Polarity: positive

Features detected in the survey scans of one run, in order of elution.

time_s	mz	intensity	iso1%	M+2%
949	658.623	3.4e1	-	-
949	589.559	2.6e1	-	-
949	704.710	2.1e1	-	-
949	445.329	2.1e1	-	-
949	548.520	4.6e1	-	-
949	582.588	3.7e1	-	-
949	607.604	3.4e1	-	-
949	546.502	2.8e1	-	-
949	572.527	2.6e1	-	-
949	110.019	2.1e1	-	-
949	138.983	1.9e1	-	-
950	636.636	5.0e1	-	-
950	614.561	4.4e1	-	-
950	624.637	4.4e1	-	-
950	621.613	3.4e1	-	-
950	678.695	2.8e1	-	-
950	555.571	2.6e1	-	-
950	686.656	2.3e1	-	-
950	611.637	1.8e1	-	-
950	472.488	1.5e1	-	-
950	245.888	2.4e1	-	-
950	587.538	2.2e1	-	-
950	443.336	1.7e1	-	-
950	689.680	1.7e1	-	-
951	567.577	4.2e1	-	-
951	651.663	2.6e1	-	-
951	670.635	2.5e1	-	-
951	626.569	2.3e1	-	-
951	661.639	1.9e1	-	-
951	659.634	1.6e1	-	-
951	730.712	1.6e1	-	-
951	228.201	1.5e1	-	-
951	724.674	1.2e1	-	-
951	170.101	1.1e1	-	-
951	648.645	4.8e1	-	-
951	591.568	4.1e1	-	-
951	522.502	3.9e1	-	-
951	534.502	3.7e1	-	-
951	623.640	3.0e1	-	-
951	635.638	2.9e1	-	-
951	574.527	2.8e1	-	-
951	339.345	2.6e1	-	-
951	495.471	1.8e1	-	-
952	551.535	3.7e1	-	-
952	595.602	3.5e1	-	-
952	678.680	3.0e1	-	-
952	541.558	2.5e1	-	-
952	513.530	2.1e1	-	-
952	493.439	1.1e1	-	-
952	664.671	4.3e1	-	-
952	616.590	3.7e1	-	-
952	674.661	3.7e1	-	-
952	609.616	3.5e1	-	-
952	715.697	1.0e1	-	-
953	628.571	3.7e1	-	-
953	146.985	3.1e1	-	-
953	686.646	3.0e1	-	-
953	617.580	2.9e1	-	-
953	528.427	1.8e1	-	-
953	619.447	1.2e1	-	-
953	631.586	2.2e1	-	-
953	523.507	1.9e1	-	-
953	110.021	1.9e1	-	-
953	518.482	1.6e1	-	-
953	511.510	1.6e1	-	-
954	630.596	4.5e1	-	-
954	624.648	4.2e1	-	-
954	579.564	3.9e1	-	-
954	619.591	3.7e1	-	-
954	635.631	3.3e1	-	-
954	496.486	3.0e1	-	-
954	136.025	1.6e1	-	-
954	646.623	4.2e1	-	-
954	565.556	3.8e1	-	-
954	384.344	2.6e1	-	-
954	647.634	2.5e1	-	-
954	687.659	2.4e1	-	-
954	484.395	1.7e1	-	-
954	101.510	1.6e1	-	-
954	519.463	1.2e1	-	-
955	560.514	3.1e1	-	-
955	649.651	2.7e1	-	-
955	339.350	2.5e1	-	-
955	599.526	1.8e1	-	-
955	597.633	1.8e1	-	-
955	507.477	1.5e1	-	-
955	243.894	4.7e1	-	-
955	223.993	3.4e1	-	-
955	656.605	3.4e1	-	-
955	637.651	3.0e1	-	-
955	102.130	1.7e1	-	-
955	732.747	1.0e1	-	-
956	522.510	3.7e1	-	-
956	638.659	3.7e1	-	-
956	676.670	3.4e1	-	-
956	313.243	2.9e1	-	-
956	525.520	2.0e1	-	-
956	570.597	1.8e1	-	-
956	675.677	1.6e1	-	-
956	101.010	1.5e1	-	-
956	699.658	1.4e1	-	-
956	526.537	3.7e1	-	-
956	674.652	3.1e1	-	-
956	672.650	3.1e1	-	-
956	642.600	2.9e1	-	-
956	182.195	2.8e1	-	-
956	670.627	2.2e1	-	-
956	629.592	2.1e1	-	-
956	500.525	1.5e1	-	-
956	625.538	1.2e1	-	-
956	335.286	1.1e1	-	-
957	813.518	3.1e1	42	-
957	523.501	2.7e1	-	-
957	547.505	2.4e1	-	-
957	533.487	2.3e1	-	-
957	542.567	2.2e1	-	-
957	487.359	1.5e1	-	-
957	621.609	3.6e1	-	-
957	243.889	3.5e1	-	-
957	520.491	3.4e1	-	-
957	546.507	3.0e1	-	-
957	600.555	3.0e1	-	-
957	539.543	2.7e1	-	-
957	530.484	1.8e1	-	-
957	679.700	1.8e1	-	-
957	484.491	1.7e1	-	-
958	630.604	3.8e1	-	-
958	581.590	3.6e1	-	-
958	605.585	3.5e1	-	-
958	617.587	3.1e1	-	-
958	445.321	2.4e1	-	-
958	668.628	2.3e1	-	-
958	696.638	2.3e1	-	-
958	357.265	2.2e1	-	-
958	285.297	2.2e1	-	-
958	671.623	2.0e1	-	-
958	138.981	1.4e1	-	-
958	598.509	1.3e1	-	-
958	393.309	1.1e1	-	-
958	716.213	1.1e1	-	-
958	536.521	4.8e1	-	-
958	595.601	4.1e1	-	-
958	645.612	2.7e1	-	-
958	558.513	2.6e1	-	-
958	673.642	1.9e1	-	-
958	728.714	1.7e1	-	-
958	647.450	1.0e1	-	-
959	662.661	4.7e1	-	-
959	512.519	3.5e1	-	-
959	672.636	2.5e1	-	-
959	424.369	1.6e1	-	-
959	391.292	1.6e1	-	-
959	638.649	4.1e1	-	-
959	617.429	3.9e1	-	-
959	633.427	3.7e1	-	-
959	567.578	3.4e1	-	-
959	603.573	3.2e1	-	-
959	647.627	3.1e1	-	-
959	145.961	2.5e1	-	-
959	927.252	2.1e1	-	-
959	498.514	2.1e1	-	-
959	557.582	9.9e0	-	-
959	286.898	9.1e0	-	-
960	524.513	3.9e1	-	-
960	649.653	3.1e1	-	-
960	563.539	3.0e1	-	-
960	537.516	3.0e1	-	-
960	445.331	2.7e1	-	-
960	384.349	2.7e1	-	-
960	712.679	2.3e1	-	-
960	115.968	1.5e1	-	-
960	701.685	1.4e1	-	-
960	720.743	1.4e1	-	-
960	101.009	1.1e1	-	-
960	486.506	1.1e1	-	-
960	630.596	4.2e1	-	-
960	182.968	3.5e1	-	-
960	674.667	3.4e1	-	-
960	658.632	3.2e1	-	-
960	601.427	3.0e1	-	-
960	559.492	2.0e1	-	-
960	480.449	1.8e1	-	-
960	742.715	1.4e1	-	-
960	100.962	9.1e0	-	-
961	496.482	3.2e1	-	-
961	670.610	2.7e1	-	-
961	631.602	3.0e1	-	-
961	704.705	2.3e1	-	-
961	357.274	2.1e1	-	-
961	679.686	1.7e1	-	-
961	102.131	1.5e1	-	-
962	643.599	2.8e1	-	-
962	250.186	2.2e1	-	-
962	547.504	1.9e1	-	-
962	636.643	5.0e1	-	-
962	567.569	3.9e1	-	-
962	579.566	3.8e1	-	-
962	635.639	3.5e1	-	-
962	652.672	3.4e1	-	-
962	633.622	2.9e1	-	-
962	569.585	2.7e1	-	-
962	642.589	2.5e1	-	-
962	516.448	1.1e1	-	-
963	510.506	4.5e1	-	-
963	656.617	2.8e1	-	-
963	549.517	2.7e1	-	-
963	555.572	2.4e1	-	-
963	639.674	1.9e1	-	-
963	443.346	1.7e1	-	-
963	457.333	1.3e1	-	-
963	560.519	3.2e1	-	-
963	520.480	2.8e1	-	-
963	413.269	2.5e1	-	-
963	700.675	2.5e1	-	-
963	484.489	2.3e1	-	-
963	685.655	1.2e1	-	-
963	149.028	1.1e1	-	-
964	615.557	3.0e1	-	-
964	561.513	2.8e1	-	-
964	601.555	2.4e1	-	-
964	453.788	1.3e1	-	-
965	602.573	4.6e1	-	-
965	577.549	3.7e1	-	-
965	631.590	3.3e1	-	-
965	927.241	2.1e1	68	-
965	509.481	1.9e1	-	-
965	716.217	1.0e1	-	-
965	184.991	5.0e1	-	-
965	647.639	3.0e1	-	-
965	718.713	2.3e1	-	-
965	445.317	2.0e1	-	-
965	511.502	1.7e1	-	-
965	669.625	1.6e1	-	-
965	615.401	1.4e1	-	-
966	146.983	3.7e1	-	-
966	609.612	3.6e1	-	-
966	549.526	2.7e1	-	-
966	690.706	2.3e1	-	-
966	527.541	2.1e1	-	-
966	664.471	1.5e1	-	-
966	504.449	1.1e1	-	-
966	596.615	5.0e1	-	-
966	619.595	3.8e1	-	-
966	605.588	3.4e1	-	-
966	651.657	2.6e1	-	-
966	506.460	2.3e1	-	-
966	541.557	2.3e1	-	-
966	724.682	1.3e1	-	-
967	635.623	3.4e1	-	-
967	661.635	2.8e1	-	-
967	600.549	2.8e1	-	-
967	357.267	2.6e1	-	-
967	514.535	2.3e1	-	-
967	687.670	2.2e1	-	-
967	611.647	2.2e1	-	-
967	659.629	2.2e1	-	-
967	521.481	1.7e1	-	-
967	705.672	1.5e1	-	-
967	519.476	1.4e1	-	-
967	149.937	1.1e1	-	-
967	582.604	4.9e1	-	-
967	609.622	3.9e1	-	-
967	631.600	3.1e1	-	-
967	628.583	3.0e1	-	-
967	586.539	2.9e1	-	-
967	546.500	2.2e1	-	-
967	511.514	1.8e1	-	-
967	105.957	1.6e1	-	-
967	217.105	1.5e1	-	-
967	717.715	1.0e1	-	-
968	662.664	5.0e1	-	-
968	576.546	4.9e1	-	-
968	644.614	4.0e1	-	-
968	678.686	3.6e1	-	-
968	498.503	3.2e1	-	-
968	473.358	1.9e1	-	-
968	504.458	1.2e1	-	-
968	472.490	1.1e1	-	-
968	101.011	1.0e1	-	-
968	590.564	5.0e1	-	-
968	593.586	4.6e1	-	-
968	607.595	4.1e1	-	-
968	534.511	3.7e1	-	-
968	413.278	2.8e1	-	-
968	223.992	2.3e1	-	-
968	690.680	2.3e1	-	-
968	102.129	2.2e1	-	-
968	701.670	2.2e1	-	-
968	489.357	1.4e1	-	-
969	575.528	3.4e1	-	-
969	617.577	3.3e1	-	-
969	706.722	2.3e1	-	-
969	112.091	1.9e1	-	-
969	165.991	1.0e1	-	-
969	554.567	4.8e1	-	-
969	660.644	4.8e1	-	-
969	526.526	4.0e1	-	-
969	522.498	3.8e1	-	-
969	637.651	2.7e1	-	-
969	572.531	2.1e1	-	-
970	650.653	5.1e1	-	-
970	143.965	4.6e1	-	-
970	602.567	4.5e1	-	-
970	549.508	2.2e1	-	-
970	625.650	1.8e1	-	-
970	585.524	1.6e1	-	-
970	655.623	1.5e1	-	-
970	664.481	1.5e1	-	-
970	684.652	2.1e1	-	-
970	284.299	1.8e1	-	-
970	521.476	1.8e1	-	-
970	712.682	1.5e1	-	-
971	648.642	5.1e1	-	-
971	551.535	3.9e1	-	-
971	186.981	2.8e1	-	-
971	597.612	2.2e1	-	-
971	486.504	1.2e1	-	-
971	327.250	1.2e1	-	-
971	182.196	3.4e1	-	-
971	223.992	2.3e1	-	-
971	319.300	2.3e1	-	-
971	696.657	2.1e1	-	-
971	728.704	1.7e1	-	-
971	355.285	1.4e1	-	-
972	614.561	3.8e1	-	-
972	670.622	3.3e1	-	-
972	690.695	3.1e1	-	-
972	615.563	3.0e1	-	-
972	537.522	2.9e1	-	-
972	508.494	2.8e1	-	-
972	341.269	2.0e1	-	-
972	621.614	4.5e1	-	-
972	609.605	3.8e1	-	-
972	357.270	2.9e1	-	-
972	611.637	2.3e1	-	-
972	103.960	2.2e1	-	-
972	555.577	2.2e1	-	-
973	355.276	1.4e1	-	-
973	709.504	1.3e1	-	-
973	632.607	5.3e1	-	-
973	603.561	4.4e1	-	-
973	525.524	2.7e1	-	-
973	679.702	2.2e1	-	-
973	702.536	1.2e1	-	-
974	630.590	4.2e1	-	-
974	688.672	4.1e1	-	-
974	536.516	3.9e1	-	-
974	619.589	3.7e1	-	-
974	548.520	3.7e1	-	-
974	512.519	3.5e1	41	-
974	680.690	2.5e1	-	-
974	645.609	2.4e1	-	-
974	629.580	2.3e1	-	-
974	556.569	2.0e1	-	-
974	541.563	2.0e1	-	-
974	732.727	1.9e1	-	-
974	506.471	1.8e1	-	-
974	170.101	1.5e1	-	-
974	751.518	1.3e1	-	-
974	672.631	3.6e1	-	-
974	510.495	3.3e1	-	-
974	518.480	1.7e1	-	-
974	547.505	1.7e1	-	-
974	927.255	1.4e1	-	-
974	726.677	1.3e1	-	-
974	228.203	1.3e1	-	-
975	574.528	3.3e1	-	-
975	626.570	2.6e1	-	-
975	665.672	2.4e1	-	-
975	637.657	2.3e1	-	-
975	601.435	1.4e1	-	-
975	638.666	4.2e1	-	-
975	561.519	2.4e1	-	-
975	549.529	2.1e1	-	-
975	339.349	1.9e1	-	-
975	217.106	1.8e1	-	-
975	470.475	1.4e1	-	-
976	581.594	3.9e1	-	-
976	569.592	3.1e1	-	-
976	617.587	3.0e1	-	-
976	103.958	2.8e1	-	-
976	186.986	2.2e1	-	-
976	616.578	4.5e1	-	-
976	595.594	3.8e1	-	-
976	546.496	2.5e1	-	-
976	487.366	2.2e1	-	-
976	641.579	2.2e1	-	-
976	105.957	1.4e1	-	-
977	562.534	5.2e1	-	-
977	536.524	3.7e1	-	-
977	534.503	3.6e1	-	-
977	520.486	2.7e1	-	-
977	391.290	1.9e1	-	-
977	628.205	1.8e1	-	-
977	724.672	1.7e1	-	-
977	473.345	1.7e1	-	-
977	482.485	1.4e1	-	-
977	625.548	1.3e1	-	-
977	631.591	3.2e1	-	-
977	629.572	2.9e1	-	-
